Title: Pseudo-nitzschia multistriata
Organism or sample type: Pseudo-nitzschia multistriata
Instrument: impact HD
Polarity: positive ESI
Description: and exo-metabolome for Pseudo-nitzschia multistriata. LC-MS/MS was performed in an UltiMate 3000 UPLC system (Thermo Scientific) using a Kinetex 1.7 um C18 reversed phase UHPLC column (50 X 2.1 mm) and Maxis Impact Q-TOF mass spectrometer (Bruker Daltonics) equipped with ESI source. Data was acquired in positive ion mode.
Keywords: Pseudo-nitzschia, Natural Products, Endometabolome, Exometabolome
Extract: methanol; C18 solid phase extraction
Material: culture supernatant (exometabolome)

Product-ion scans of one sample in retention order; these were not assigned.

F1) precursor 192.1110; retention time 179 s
91.0108=51%  92.0140=4%  109.0250=17%  118.0271=3%  119.0122=100%
120.0157=9%  192.1122=8%

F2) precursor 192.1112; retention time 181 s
91.0107=55%  92.0141=5%  109.0248=18%  118.0268=4%  119.0117=100%
120.0153=7%  192.1118=10%

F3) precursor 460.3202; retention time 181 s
111.0775=35%  121.0272=100%  129.0916=26%  133.0293=29%  133.0504=41%
165.0610=55%  175.0828=60%  231.1519=37%  275.1825=31%  315.1653=30%

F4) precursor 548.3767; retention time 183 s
89.0158=52%  121.0275=66%  133.0293=53%  133.0505=96%  161.0650=52%
175.0826=100%  177.0833=40%  219.1150=47%  231.1514=44%  275.1833=43%

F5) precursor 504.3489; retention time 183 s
89.0159=34%  121.0269=40%  133.0295=62%  133.0502=64%  147.0475=44%
161.0652=47%  175.0826=100%  219.1141=59%  231.1524=31%  413.2456=51%

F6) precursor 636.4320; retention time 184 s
89.0158=39%  133.0299=33%  133.0503=100%  161.0649=42%  175.0825=94%
177.0837=49%  219.1137=63%  275.1832=28%  545.3311=41%  636.4336=30%

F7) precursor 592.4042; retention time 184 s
89.0159=44%  133.0295=44%  133.0504=90%  147.0472=26%  161.0651=49%
175.0825=100%  177.0834=43%  219.1146=81%  487.2854=25%  501.3020=56%

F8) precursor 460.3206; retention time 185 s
89.0156=37%  121.0272=20%  133.0294=53%  133.0502=43%  147.0473=23%
161.0652=51%  175.0828=100%  219.1142=50%  355.2002=40%  369.2173=55%

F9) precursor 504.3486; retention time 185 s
89.0158=35%  133.0291=50%  133.0501=48%  147.0471=25%  161.0650=52%
175.0826=100%  177.0839=22%  219.1146=59%  399.2281=23%  413.2442=51%

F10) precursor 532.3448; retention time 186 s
89.0159=49%  133.0504=66%  147.0470=68%  163.0447=24%  175.0825=32%
177.0831=20%  191.0795=48%  207.0767=26%  233.1315=99%  277.1622=100%

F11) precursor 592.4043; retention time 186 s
89.0157=51%  117.0161=55%  133.0287=46%  133.0502=89%  161.0642=66%
175.0826=100%  177.0832=35%  219.1149=70%  245.1333=40%  501.3003=33%

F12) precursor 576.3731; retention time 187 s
89.0160=50%  133.0504=94%  147.0473=100%  177.0623=34%  177.0824=31%
191.0797=82%  233.1319=92%  243.1169=27%  277.1624=97%  287.1470=23%

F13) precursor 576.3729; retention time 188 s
89.0154=51%  133.0504=87%  147.0472=45%  215.1193=48%  228.2459=36%
233.1311=32%  240.2105=100%  243.1172=95%  277.1619=49%  287.1475=73%

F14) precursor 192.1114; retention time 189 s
91.0105=53%  109.0245=16%  119.0124=100%  120.0163=9%  154.0319=6%
163.0819=16%  177.1007=7%  178.1061=11%  190.0170=6%  192.1115=8%

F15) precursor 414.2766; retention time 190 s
133.0509=19%  135.0454=26%  161.0650=43%  173.0670=41%  191.0794=100%
205.0971=32%  235.1110=47%  247.1490=19%  291.1787=37%  311.1697=29%

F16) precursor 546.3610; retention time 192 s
89.0158=49%  133.0505=77%  161.0650=52%  173.0671=39%  191.0800=61%
205.0975=59%  217.0989=23%  235.1112=48%  247.1488=49%  291.1788=100%

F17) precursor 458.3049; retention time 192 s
89.0156=56%  133.0501=48%  161.0656=80%  163.0808=38%  173.0668=67%
191.0795=100%  205.0967=43%  235.1112=49%  247.1483=44%  291.1790=59%

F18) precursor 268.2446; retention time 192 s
95.0440=14%  98.9422=29%  105.0304=15%  109.0619=17%  114.9828=37%
121.0633=14%  123.0427=16%  135.0826=12%  147.0841=20%  268.2448=100%

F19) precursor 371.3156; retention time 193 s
211.1816=3%  268.2450=100%  269.2485=18%  308.2794=26%  309.2837=8%
352.3096=3%

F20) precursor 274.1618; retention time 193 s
136.0409=34%  164.0399=58%  173.0667=14%  175.0701=13%  200.0824=12%
203.0688=69%  204.0734=10%  218.0939=100%  219.0966=10%  220.1092=30%

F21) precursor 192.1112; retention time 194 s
91.0104=51%  100.0314=3%  105.0038=4%  105.0284=8%  109.0250=16%
119.0128=100%  120.0160=7%  145.0690=4%  178.1080=5%  192.1117=13%

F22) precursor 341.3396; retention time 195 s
95.0425=2%  282.2615=3%  296.2786=100%  297.2827=21%  298.2856=2%
341.3402=10%

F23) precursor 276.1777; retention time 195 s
136.0408=62%  164.0400=100%  165.0440=11%  203.0672=38%  204.0728=9%
217.1338=13%  218.0948=31%  220.1098=45%  230.0739=28%  276.1772=16%

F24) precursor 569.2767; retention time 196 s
133.0497=10%  320.2828=13%  322.2971=7%  336.2768=9%  338.2919=30%
509.2481=8%  531.3474=7%  566.3077=16%  567.3121=24%  569.2736=100%

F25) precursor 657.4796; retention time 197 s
89.0158=25%  117.0515=11%  133.0505=50%  177.0829=18%  212.0952=29%
227.1201=100%  228.1248=13%  253.1385=36%  271.1508=54%  315.1802=14%

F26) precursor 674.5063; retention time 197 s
89.0161=27%  117.0523=100%  161.0654=26%  175.1039=77%  233.1525=32%
276.1789=31%  289.1620=23%  346.1201=49%  348.1186=23%  349.1856=40%

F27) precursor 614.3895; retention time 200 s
89.0159=39%  117.0170=12%  133.0505=100%  151.0645=8%  177.0831=54%
195.0973=20%  221.1122=7%  239.1282=23%  283.1589=13%  291.1783=8%

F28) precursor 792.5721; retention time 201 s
89.0158=49%  133.0497=100%  175.0687=12%  177.0835=43%  215.1041=11%
221.1142=11%  268.2454=29%  296.2792=41%  399.3486=13%  792.5757=11%

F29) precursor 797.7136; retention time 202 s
296.2785=100%  297.2819=21%  298.2852=2%  399.3489=19%  400.3526=5%
795.4541=3%

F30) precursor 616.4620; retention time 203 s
89.0155=12%  133.0504=27%  177.0834=11%  229.1358=9%  268.2442=7%
273.1664=6%  347.1701=9%  577.3334=5%  613.3115=100%  614.3152=63%

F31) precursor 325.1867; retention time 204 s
104.9935=6%  111.0048=11%  153.0226=21%  181.0943=7%  186.1937=25%
191.0793=16%  209.0925=100%  210.0955=14%  237.0904=19%  263.1452=13%

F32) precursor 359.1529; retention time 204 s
104.9927=24%  105.0288=43%  117.0317=8%  119.0478=36%  217.0773=9%
218.0489=15%  245.0736=32%  281.1159=8%  323.1294=11%  357.2495=100%

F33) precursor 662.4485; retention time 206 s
89.0158=56%  133.0293=39%  133.0504=100%  161.0641=36%  175.0824=86%
177.0836=52%  201.1011=25%  219.1137=56%  231.1520=27%  275.1833=30%

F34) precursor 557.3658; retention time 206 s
89.0161=52%  133.0288=75%  133.0507=48%  147.0475=39%  159.0499=17%
161.0647=40%  175.0826=100%  219.1137=52%  231.1507=23%  555.2593=16%

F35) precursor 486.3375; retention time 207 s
89.0159=42%  133.0296=71%  133.0498=49%  147.0474=39%  161.0654=37%
175.0827=100%  177.0838=20%  219.1143=50%  231.1535=20%  268.2451=36%

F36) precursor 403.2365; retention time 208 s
142.0267=10%  155.0353=4%  171.0329=7%  296.2795=9%  297.2817=26%
298.2867=5%  345.1564=8%  346.1621=11%  401.2784=34%  403.2365=100%

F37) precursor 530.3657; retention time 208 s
89.0164=60%  133.0505=100%  147.0480=26%  161.0653=44%  175.0824=47%
177.0855=33%  219.1137=23%  231.1527=34%  275.1834=24%  527.1761=31%

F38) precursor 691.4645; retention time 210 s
89.0155=13%  117.0165=100%  133.0503=33%  161.0507=18%  177.0835=15%
233.1682=13%  277.1988=14%  647.1850=10%  649.1981=20%  651.2012=12%

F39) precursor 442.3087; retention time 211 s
89.0158=44%  121.0273=36%  133.0295=43%  133.0504=41%  147.0470=40%
161.0652=49%  175.0826=100%  219.1144=26%  231.1517=85%  275.1822=26%

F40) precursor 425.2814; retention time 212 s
89.0163=7%  121.0274=9%  133.0294=12%  147.0471=9%  161.0652=12%
175.0823=18%  231.1522=12%  310.2931=5%  322.2965=100%  323.3003=24%

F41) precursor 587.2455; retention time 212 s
186.0851=2%  320.2804=100%  321.2839=24%  322.2954=25%  323.2996=5%
540.2657=4%

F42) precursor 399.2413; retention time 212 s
89.0157=4%  98.9429=7%  133.0289=7%  147.0459=6%  175.0824=10%
199.0473=9%  231.1509=6%  296.2784=100%  297.2821=19%  397.2496=4%

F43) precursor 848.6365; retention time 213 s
117.0527=100%  133.0506=48%  175.1032=79%  177.0830=21%  233.1518=29%
245.1327=24%  275.1839=25%  283.0920=33%  285.0895=34%  291.1993=20%

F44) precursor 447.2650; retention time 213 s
121.0278=3%  135.0810=2%  146.9607=2%  156.0435=2%  161.0656=2%
390.1906=2%  445.2421=2%  445.2987=3%  445.3651=2%  447.2654=100%

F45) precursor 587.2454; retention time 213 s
119.0118=11%  133.0486=12%  320.2809=100%  321.2843=25%  322.2947=28%
504.2453=17%  540.2653=100%  541.2703=29%  584.2574=32%  585.2744=15%

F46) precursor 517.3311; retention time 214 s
146.9604=3%  157.0686=2%  161.0647=2%  185.1049=2%  329.0762=2%
461.1794=5%  514.3699=3%  515.3160=14%  515.3453=12%  517.3304=100%

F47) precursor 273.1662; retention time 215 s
157.0693=17%  185.0683=8%  197.1061=9%  212.1312=19%  225.1039=32%
227.1562=11%  240.1294=36%  255.1544=100%  256.1584=19%  273.1660=17%

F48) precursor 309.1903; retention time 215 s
105.0283=25%  119.0472=32%  133.0656=100%  135.0811=34%  147.0836=66%
148.9907=30%  161.0653=36%  175.0813=56%  193.0961=90%  209.0926=36%

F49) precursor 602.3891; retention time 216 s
89.0158=60%  133.0505=100%  177.0829=42%  229.1208=19%  415.2459=36%
495.2357=49%  496.2385=33%  553.2770=53%  554.2828=26%  599.2872=27%

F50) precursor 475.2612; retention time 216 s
154.9996=4%  184.0427=8%  214.0574=5%  227.0660=5%  243.0624=3%
417.1790=7%  418.1879=9%  419.1931=4%  473.3383=100%  475.2616=64%

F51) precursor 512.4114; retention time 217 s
89.0159=48%  117.0155=44%  133.0501=100%  134.0538=11%  175.0814=18%
177.0836=38%  231.1525=10%  240.2095=12%  283.1594=10%  327.1882=29%

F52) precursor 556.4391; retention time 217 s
89.0155=36%  117.0171=26%  133.0498=60%  146.9602=22%  175.0832=29%
177.0832=23%  229.1230=22%  240.2115=100%  241.2133=17%  275.1815=18%

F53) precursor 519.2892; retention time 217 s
89.0179=6%  97.0601=3%  105.0297=3%  119.0110=3%  133.0524=7%
146.9588=5%  516.3535=4%  517.3295=58%  517.3654=100%  519.2907=22%

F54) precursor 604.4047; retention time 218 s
117.0163=100%  121.0274=10%  147.0476=11%  161.0498=18%  165.0604=13%
233.1678=37%  234.1713=6%  277.1986=38%  278.2018=8%  604.4053=25%

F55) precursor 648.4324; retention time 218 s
117.0163=100%  147.0475=9%  161.0503=15%  165.0603=10%  233.1680=38%
277.1982=37%  278.2022=9%  320.2799=9%  516.3479=10%  648.4344=21%

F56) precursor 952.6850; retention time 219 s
89.0160=57%  117.0526=18%  133.0505=100%  169.1655=16%  177.0835=58%
213.1961=14%  221.1142=15%  257.2283=24%  301.2585=14%  952.6848=59%

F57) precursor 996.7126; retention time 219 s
86.9989=14%  89.0156=56%  117.0527=16%  133.0502=100%  177.0823=51%
221.1148=17%  257.2268=28%  275.1816=14%  301.2587=14%  996.7081=43%

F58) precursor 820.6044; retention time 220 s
89.0158=65%  117.0525=12%  133.0503=100%  169.1651=18%  177.0833=55%
213.1968=11%  221.1149=11%  257.2282=18%  803.5790=12%  820.6061=32%

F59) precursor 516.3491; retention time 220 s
117.0163=100%  121.0272=17%  135.0448=7%  147.0467=13%  161.0507=9%
165.0605=16%  231.1514=9%  233.1678=32%  234.1712=7%  277.1982=23%

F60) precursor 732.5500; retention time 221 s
89.0158=56%  133.0504=100%  169.1654=16%  177.0834=53%  213.1969=12%
221.1157=12%  257.2278=18%  301.2585=12%  715.5231=17%  732.5508=31%

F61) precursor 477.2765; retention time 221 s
110.9656=1%  139.0023=1%  154.9998=2%  184.0426=2%  214.0566=1%
243.0631=1%  365.1475=2%  474.3436=2%  475.2610=13%  477.2769=100%

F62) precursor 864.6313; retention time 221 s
89.0152=29%  133.0501=100%  161.0634=15%  177.0810=26%  245.1313=31%
271.1719=19%  275.1833=22%  289.1658=25%  333.1939=16%  831.4120=24%

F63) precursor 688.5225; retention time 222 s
89.0160=55%  117.0534=12%  133.0504=100%  169.1658=16%  177.0839=50%
221.1154=9%  257.2284=13%  301.2569=9%  671.4941=11%  688.5223=12%

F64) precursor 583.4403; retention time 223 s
85.0561=12%  89.0157=100%  117.0158=20%  133.0511=70%  177.0829=22%
240.2118=67%  268.2452=87%  269.2479=22%  537.2487=15%  581.2393=25%

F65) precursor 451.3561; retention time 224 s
71.0373=11%  83.0415=3%  85.0565=17%  87.0011=3%  89.0159=100%
90.0190=7%  107.0290=5%  133.0506=63%  134.0546=4%  177.0837=19%

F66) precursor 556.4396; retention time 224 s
85.0564=15%  89.0159=87%  133.0503=100%  169.1661=15%  177.0832=33%
213.1977=14%  257.2285=16%  268.2451=25%  269.2495=10%  539.4133=16%

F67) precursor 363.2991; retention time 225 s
71.0369=15%  85.0564=30%  89.0158=100%  90.0198=7%  104.9280=6%
122.9423=8%  133.0509=43%  151.0632=12%  195.0966=7%  361.2341=25%

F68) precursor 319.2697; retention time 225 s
71.0364=27%  85.0561=38%  86.0611=7%  89.0158=100%  99.0775=6%
107.0063=7%  107.0308=6%  133.0515=17%  151.0656=22%  152.0643=8%

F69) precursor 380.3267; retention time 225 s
71.0359=7%  85.0563=20%  89.0160=100%  99.0752=5%  133.0506=63%
134.0534=7%  151.0651=15%  177.0843=13%  195.0966=31%  363.2998=6%

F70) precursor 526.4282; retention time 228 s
89.0156=61%  133.0504=100%  177.0835=33%  226.1938=46%  227.1971=7%
254.2279=97%  255.2281=14%  283.1585=8%  327.1873=41%  508.4738=8%

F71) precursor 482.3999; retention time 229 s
89.0159=84%  133.0504=100%  145.0679=6%  177.0832=26%  195.0948=10%
239.1279=9%  283.1583=51%  284.1619=9%  378.3580=6%  434.3557=10%

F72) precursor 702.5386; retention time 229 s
89.0163=39%  133.0505=100%  175.0825=38%  177.0844=56%  219.1134=28%
231.1497=27%  275.1823=35%  285.1902=29%  643.1935=29%  699.4268=37%

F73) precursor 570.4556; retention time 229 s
89.0159=24%  133.0505=42%  177.0840=19%  268.2448=100%  269.2484=23%
296.2784=7%  371.2173=6%  523.2688=8%  567.2932=26%  568.2955=21%

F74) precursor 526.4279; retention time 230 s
85.0565=8%  89.0160=63%  133.0503=80%  177.0837=31%  183.1822=9%
226.1940=36%  239.1268=8%  254.2281=100%  255.2282=19%  327.1870=14%

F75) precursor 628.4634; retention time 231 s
117.0162=100%  133.0506=18%  161.0506=16%  268.2448=21%  538.2542=19%
539.2573=15%  565.2430=18%  566.2463=16%  625.2722=39%  626.2731=33%

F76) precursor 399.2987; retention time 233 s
83.0410=6%  148.9908=19%  149.1014=5%  240.0820=13%  243.1538=6%
268.0764=6%  296.1107=6%  296.2811=19%  344.2453=5%  399.3001=100%

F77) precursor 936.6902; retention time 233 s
89.0159=51%  133.0501=100%  177.0834=58%  221.1153=15%  231.1520=11%
275.1834=18%  285.2619=17%  329.2908=13%  919.6653=11%  936.6928=48%

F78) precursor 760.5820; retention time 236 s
85.0566=9%  89.0160=56%  117.0530=11%  133.0502=100%  177.0825=48%
197.2003=11%  285.2591=10%  329.2919=9%  743.5535=12%  760.5861=18%

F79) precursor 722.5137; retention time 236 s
89.0163=2%  105.0294=2%  133.0495=2%  191.0810=5%  320.2781=2%
720.4754=2%  722.5120=100%

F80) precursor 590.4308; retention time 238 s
447.2113=3%  460.2195=6%  461.2281=6%  492.2466=3%  505.2188=7%
533.2521=54%  534.2544=13%  564.2341=3%  565.2784=3%  590.4308=100%

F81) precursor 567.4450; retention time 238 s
85.0565=15%  88.0680=20%  89.0160=87%  132.0641=11%  133.0504=100%
177.0833=29%  268.2444=100%  269.2484=17%  435.3593=10%  565.2771=25%

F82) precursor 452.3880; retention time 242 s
71.0368=7%  85.0564=18%  89.0161=92%  133.0503=100%  134.0546=10%
151.0653=7%  177.0839=24%  195.0983=12%  239.1275=29%  435.3580=9%

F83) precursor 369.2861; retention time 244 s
109.0608=1%  268.2458=4%  369.2865=100%

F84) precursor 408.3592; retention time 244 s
71.0376=26%  83.0383=9%  85.0564=28%  89.0159=100%  99.0760=8%
133.0505=80%  151.0635=13%  177.0842=18%  195.0958=56%  391.3346=14%

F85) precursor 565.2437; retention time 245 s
201.0867=22%  503.2405=33%  504.2419=15%  521.2509=30%  533.2549=12%
537.2492=13%  547.2686=14%  563.2287=12%  563.3542=16%  565.2433=100%

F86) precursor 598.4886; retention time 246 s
89.0157=21%  133.0503=25%  177.0835=9%  268.2460=31%  269.2483=7%
296.2784=100%  297.2810=26%  595.3396=6%  595.4153=8%  596.4149=7%

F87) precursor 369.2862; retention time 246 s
95.0415=1%  129.0161=1%  149.1018=1%  211.1819=1%  228.2469=3%
268.2450=7%  310.2976=11%  311.3022=2%  338.2970=2%  369.2863=100%

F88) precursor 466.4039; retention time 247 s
85.0565=21%  89.0161=89%  133.0502=100%  134.0531=11%  151.0632=16%
177.0840=24%  179.0396=18%  195.0983=14%  239.1301=28%  463.2823=12%

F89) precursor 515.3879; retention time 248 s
89.0150=14%  104.9930=26%  133.0501=25%  149.0271=24%  177.0264=33%
177.0834=7%  178.0289=7%  512.3610=21%  513.3649=32%  515.3873=100%

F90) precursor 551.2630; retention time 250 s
201.0859=4%  215.1038=58%  216.1074=6%  254.2268=39%  255.2306=4%
282.2628=8%  283.2451=4%  333.1768=4%  549.3730=12%  551.2635=100%

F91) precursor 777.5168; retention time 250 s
247.1487=4%  255.2122=9%  256.2150=8%  257.2187=3%  271.1704=2%
774.4142=2%  774.5391=5%  775.4049=5%  775.5098=16%  777.5161=100%

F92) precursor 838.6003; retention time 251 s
104.9923=6%  133.0503=8%  281.2308=47%  282.2339=6%  289.1650=6%
799.4198=6%  800.4266=5%  801.4154=4%  835.5620=11%  838.5992=100%

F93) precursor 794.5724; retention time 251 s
133.0512=2%  281.2303=5%  791.5292=2%  792.5493=1%  794.5727=100%

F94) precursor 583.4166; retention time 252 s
89.0166=6%  99.0033=7%  129.0182=19%  133.0491=13%  173.0519=45%
580.3819=8%  581.2832=12%  581.3187=13%  581.4021=50%  583.4166=100%

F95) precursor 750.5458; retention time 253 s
104.9924=17%  133.0508=6%  237.0703=7%  281.2308=60%  662.4901=14%
713.3638=6%  747.5162=20%  748.4739=6%  748.5215=8%  750.5447=100%

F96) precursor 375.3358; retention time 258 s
71.0380=22%  83.0387=8%  85.0557=45%  89.0156=100%  90.0182=5%
97.0591=13%  105.0305=8%  133.0495=26%  151.0647=25%  152.0633=7%

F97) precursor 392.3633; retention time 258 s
71.0377=16%  83.0409=8%  85.0566=42%  89.0158=100%  107.0308=13%
113.0928=9%  133.0504=31%  151.0641=82%  292.2802=25%  310.2943=11%

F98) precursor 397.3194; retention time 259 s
292.2824=4%  293.2835=1%  296.2788=1%  310.2955=1%  357.1345=1%
397.3200=100%

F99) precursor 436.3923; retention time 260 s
71.0384=18%  85.0566=42%  89.0164=100%  133.0497=70%  134.0526=9%
151.0636=41%  177.0836=18%  195.0974=37%  419.3670=22%  434.2782=9%

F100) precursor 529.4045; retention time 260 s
87.0000=1%  105.0294=8%  191.0804=12%  192.0829=1%  417.2199=2%
419.2318=19%  420.2358=5%  526.3733=1%  527.3878=20%  529.4041=100%
